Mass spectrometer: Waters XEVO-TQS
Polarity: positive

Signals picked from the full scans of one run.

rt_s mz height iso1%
98 333.351 2.8e7 -
98 333.287 2.8e7 -
98 333.095 2.7e7 -
98 360.105 2.6e7 -
98 332.775 2.6e7 -
98 359.913 2.4e7 -
98 360.297 2.4e7 -
98 332.839 2.4e7 -
98 360.361 2.4e7 -
98 359.849 2.2e7 -
98 332.647 2.0e7 -
98 333.479 1.9e7 -
98 359.785 1.9e7 -
98 360.489 1.6e7 -
98 359.721 1.6e7 -
98 157.465 1.6e7 -
98 304.036 1.1e7 -
98 306.661 9.8e6 -
98 306.789 9.6e6 -
98 303.972 9.5e6 -
98 361.065 9.4e6 -
98 304.100 8.9e6 -
98 360.745 8.0e6 -
98 307.173 7.7e6 -
98 175.130 7.0e6 -
98 59.217 7.0e6 -
98 361.449 6.2e6 -
98 58.641 5.8e6 -
101 157.721 3.0e7 -
101 360.169 2.7e7 -
101 359.977 2.5e7 -
101 360.041 2.5e7 -
101 360.233 2.4e7 -
101 333.415 2.2e7 -
101 332.711 2.0e7 -
101 360.425 2.0e7 -
101 142.103 1.2e7 -
101 360.553 1.2e7 -
101 304.164 1.2e7 -
101 333.543 1.2e7 -
101 361.257 1.0e7 -
101 361.001 9.7e6 -
101 304.228 9.4e6 -
101 303.908 9.1e6 -
101 303.844 9.0e6 -
101 361.193 8.9e6 -
101 361.321 8.9e6 -
101 361.385 8.9e6 -
101 360.809 8.7e6 -
101 360.681 8.4e6 -
101 202.140 7.9e6 -
101 304.484 7.8e6 -
101 303.780 7.7e6 -
101 360.617 7.4e6 -
101 303.716 6.9e6 -
101 305.060 6.5e6 -
101 304.740 6.3e6 -
101 334.119 6.3e6 -
101 333.671 6.3e6 -
101 306.469 6.0e6 -
101 138.519 5.8e6 -
101 304.996 5.8e6 -
104 361.129 8.1e6 -
104 360.873 8.0e6 -
104 304.292 7.8e6 -
104 304.420 7.7e6 -
104 304.804 7.1e6 -
104 246.688 6.8e6 -
104 157.401 6.8e6 -
104 156.825 6.6e6 -
104 359.657 6.4e6 -
104 304.868 6.3e6 -
108 181.787 9.4e6 -
108 181.979 8.8e6 -
108 182.107 8.0e6 -
108 182.235 6.5e6 -
108 163.929 6.3e6 -
120 161.689 9.6e6 -
127 135.639 3.9e7 -
130 135.895 4.9e7 -
130 136.023 4.9e7 -
130 136.087 4.8e7 -
130 135.959 4.6e7 -
130 136.151 4.6e7 -
130 136.215 4.5e7 -
130 135.831 4.5e7 -
130 135.767 4.3e7 -
130 135.703 3.9e7 -
130 136.279 3.4e7 -
130 135.575 2.8e7 -
130 135.511 1.5e7 -
130 136.343 1.5e7 -
139 162.009 1.2e7 -
139 161.753 1.0e7 -
139 161.497 7.3e6 -
142 178.586 2.1e7 -
142 179.226 1.9e7 -
142 161.945 1.1e7 -
142 161.625 8.7e6 -
142 161.561 8.1e6 -
